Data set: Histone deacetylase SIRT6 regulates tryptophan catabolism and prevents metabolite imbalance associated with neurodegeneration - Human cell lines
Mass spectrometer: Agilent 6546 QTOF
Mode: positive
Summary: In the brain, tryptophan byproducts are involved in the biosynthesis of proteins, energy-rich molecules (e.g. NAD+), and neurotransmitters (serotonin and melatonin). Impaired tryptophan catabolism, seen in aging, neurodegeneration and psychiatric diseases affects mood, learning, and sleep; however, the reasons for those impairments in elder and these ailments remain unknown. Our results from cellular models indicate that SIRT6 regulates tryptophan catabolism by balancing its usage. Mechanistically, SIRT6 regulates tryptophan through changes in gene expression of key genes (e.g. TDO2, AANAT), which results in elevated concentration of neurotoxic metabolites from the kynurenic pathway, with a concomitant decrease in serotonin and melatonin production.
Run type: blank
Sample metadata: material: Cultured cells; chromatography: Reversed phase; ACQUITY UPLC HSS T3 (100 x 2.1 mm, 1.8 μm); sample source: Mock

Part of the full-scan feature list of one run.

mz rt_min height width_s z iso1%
130.966 2.01 2.4e4 16 - -
177.948 2.01 1.7e4 25 - -
331.905 2.01 1.0e4 15 - -
537.886 2.01 8.5e3 18 - -
96.044 2.03 2.1e4 6 - -
251.949 2.03 2.0e4 15 - -
209.964 2.05 2.4e4 20 - -
565.965 2.05 2.0e4 6 - -
645.921 2.05 1.4e4 5 - -
180.086 2.05 1.4e4 6 - -
127.086 2.05 1.3e4 6 - -
294.994 2.05 1.3e4 5 - -
97.028 2.05 1.2e4 24 - -
104.045 2.05 1.1e4 8 - -
193.920 2.05 1.1e4 18 - -
290.879 2.05 9.3e3 15 - -
250.991 2.05 8.1e3 16 - -
210.923 2.07 2.6e4 19 - -
192.122 2.07 1.0e4 9 - -
428.035 2.07 9.4e3 180 - -
234.957 2.07 8.5e3 18 - -
116.107 2.09 3.3e4 6 - -
309.471 2.09 2.4e4 10 2 19
144.982 2.09 1.4e4 20 - -
102.034 2.09 1.2e4 14 - -
74.032 2.09 1.1e4 14 - -
232.951 2.09 1.0e4 18 - -
467.893 2.09 9.1e3 10 - -
147.112 2.09 8.5e3 6 - -
96.961 2.09 8.4e3 14 - -
61.007 2.11 5.1e4 16 - -
199.987 2.11 4.0e4 14 - -
674.875 2.11 1.8e4 21 1 27
594.918 2.11 1.5e4 70 1 24
151.048 2.11 1.5e4 14 - -
576.909 2.11 1.2e4 71 1 23
167.091 2.11 1.1e4 5 - -
53.018 2.11 8.9e3 15 - -
60.050 2.11 8.2e3 20 - -
77.059 2.13 3.7e4 6 - -
120.077 2.13 1.6e4 9 - -
156.966 2.13 1.6e4 74 - -
88.039 2.13 1.4e4 6 - -
121.072 2.13 1.2e4 8 - -
84.044 2.13 1.1e4 23 - -
117.102 2.13 1.1e4 5 - -
149.952 2.13 9.0e3 15 - -
199.029 2.13 8.8e3 11 - -
57.069 2.15 5.0e4 268 - -
73.532 2.15 4.9e4 15 - -
186.956 2.15 4.6e4 13 - -
148.060 2.15 4.0e4 16 - -
348.069 2.15 2.7e4 6 - -
622.913 2.15 1.8e4 68 - -
117.066 2.15 1.4e4 6 - -
170.117 2.15 1.2e4 5 - -
300.476 2.15 1.1e4 18 - -
227.236 2.15 9.9e3 444 - -
190.979 2.15 9.8e3 15 - -
195.160 2.15 8.8e3 5 - -
301.485 2.15 8.3e3 10 - -
195.993 2.15 7.7e3 11 - -
146.117 2.17 1.9e4 6 - -
194.138 2.17 1.8e4 6 - -
98.096 2.17 1.8e4 261 - -
152.056 2.17 1.8e4 6 - -
82.989 2.17 1.6e4 4 - -
115.050 2.17 1.2e4 14 - -
170.057 2.17 9.0e3 6 - -
238.917 2.17 8.5e3 13 - -
139.963 2.17 7.9e3 6 - -
180.989 2.17 7.9e3 11 - -
116.976 2.17 7.6e3 10 - -
220.118 2.20 2.2e4 6 - -
668.126 2.22 4.2e4 5 - -
205.103 2.22 3.8e4 5 - -
146.092 2.22 2.6e4 6 - -
893.037 2.22 2.6e4 5 - -
357.984 2.22 2.5e4 9 - -
210.123 2.22 1.4e4 5 - -
469.050 2.22 1.2e4 5 - -
175.083 2.22 1.2e4 6 - -
309.164 2.22 1.1e4 5 - -
112.050 2.22 1.1e4 9 - -
654.964 2.22 1.0e4 6 - -
280.138 2.22 9.5e3 5 - -
133.072 2.22 9.4e3 5 - -
260.017 2.22 9.3e3 6 - -
693.986 2.22 8.1e3 5 - -
233.113 2.22 7.6e3 8 - -
268.103 2.24 4.9e4 4 - -
427.191 2.24 4.8e4 6 1 21
387.051 2.24 4.5e4 5 - -
176.128 2.24 4.2e4 6 - -
147.076 2.24 4.1e4 41 - -
333.187 2.24 3.9e4 5 - -
677.992 2.24 3.7e4 5 1 24
469.201 2.24 3.5e4 5 - -
355.113 2.24 3.4e4 5 - -
342.175 2.24 3.4e4 5 - -
73.090 2.24 3.4e4 5 - -
118.296 2.24 3.3e4 5 - -
125.107 2.24 3.3e4 4 - -
293.133 2.24 3.3e4 5 - -
625.080 2.24 3.2e4 5 - -
146.081 2.24 3.2e4 6 - -
883.172 2.24 2.9e4 5 - -
118.324 2.24 2.9e4 5 - -
208.154 2.24 2.9e4 4 - -
89.071 2.24 2.8e4 4 - -
286.248 2.24 2.8e4 5 - -
204.123 2.24 2.5e4 5 - -
184.073 2.24 2.5e4 81 - -
118.310 2.24 2.5e4 5 - -
354.186 2.24 2.4e4 5 - -
264.154 2.24 2.4e4 5 - -
190.143 2.24 2.3e4 6 - -
74.096 2.24 2.1e4 5 - -
190.107 2.24 2.1e4 5 - -
144.076 2.24 2.0e4 5 - -
218.010 2.24 1.9e4 5 - -
268.175 2.24 1.8e4 6 - -
206.102 2.24 1.8e4 8 - -
262.139 2.24 1.8e4 5 - -
247.139 2.24 1.7e4 5 - -
101.107 2.24 1.6e4 4 - -
162.076 2.24 1.5e4 6 - -
189.123 2.24 1.5e4 5 - -
100.075 2.24 1.5e4 8 - -
187.082 2.24 1.5e4 5 - -
172.133 2.24 1.5e4 6 - -
214.118 2.24 1.4e4 4 - -
252.108 2.24 1.4e4 5 - -
173.092 2.24 1.4e4 5 - -
219.097 2.24 1.4e4 5 - -
189.086 2.24 1.3e4 5 - -
245.112 2.24 1.3e4 6 - -
573.029 2.24 1.3e4 6 - -
788.075 2.24 1.3e4 5 - -
280.150 2.24 1.3e4 5 - -
277.150 2.24 1.2e4 5 - -
356.187 2.24 1.2e4 6 - -
118.457 2.24 1.2e4 5 - -
55.054 2.24 1.2e4 6 - -
352.123 2.24 1.2e4 4 - -
156.042 2.24 1.2e4 6 - -
222.096 2.24 1.1e4 5 - -
176.055 2.24 1.1e4 5 - -
259.129 2.24 1.0e4 5 - -
145.097 2.24 9.8e3 5 - -
174.148 2.24 9.8e3 5 - -
118.469 2.24 9.4e3 5 - -
229.154 2.24 9.4e3 9 - -
294.154 2.24 9.3e3 5 - -
118.497 2.24 9.3e3 5 - -
232.129 2.24 9.2e3 5 - -
205.117 2.24 9.2e3 5 - -
220.081 2.24 9.1e3 5 - -
283.175 2.24 9.0e3 5 - -
204.086 2.24 8.8e3 13 - -
232.117 2.24 8.6e3 5 - -
174.112 2.24 8.5e3 8 - -
128.081 2.24 8.4e3 8 - -
230.982 2.24 8.3e3 5 - -
118.440 2.24 8.3e3 5 - -
188.091 2.24 8.3e3 10 - -
266.123 2.24 8.3e3 5 - -
307.082 2.24 8.2e3 6 - -
184.133 2.24 8.0e3 8 - -
178.107 2.24 8.0e3 10 - -
118.483 2.24 8.0e3 5 - -
300.165 2.24 7.8e3 6 - -
310.112 2.26 4.2e4 49 1 13
89.059 2.26 3.9e4 6 - -
124.096 2.26 3.8e4 6 - -
650.944 2.26 2.5e4 6 - -
143.081 2.26 2.2e4 6 - -
156.138 2.26 2.2e4 6 - -
266.159 2.26 1.9e4 5 - -
144.102 2.26 1.6e4 21 - -
91.075 2.26 1.4e4 5 - -
176.091 2.26 1.4e4 9 - -
234.133 2.26 1.2e4 5 - -
234.097 2.26 1.1e4 5 - -
261.144 2.26 8.9e3 6 - -
175.107 2.28 5.2e4 6 - -
258.109 2.28 1.9e4 14 - -
238.035 2.28 1.6e4 11 - -
94.065 2.32 5.2e4 5 - -
117.054 2.32 1.8e4 6 - -
188.128 2.32 1.6e4 5 - -
222.133 2.32 1.4e4 8 - -
100.039 2.32 1.0e4 376 - -
308.913 2.32 7.7e3 29 - -
658.880 2.34 4.9e4 36 1 21
218.974 2.34 4.1e4 33 - -
114.055 2.34 9.2e3 56 - -
674.875 2.34 8.6e3 31 - -
203.138 2.34 8.0e3 8 - -
120.077 2.36 1.8e4 18 1 17
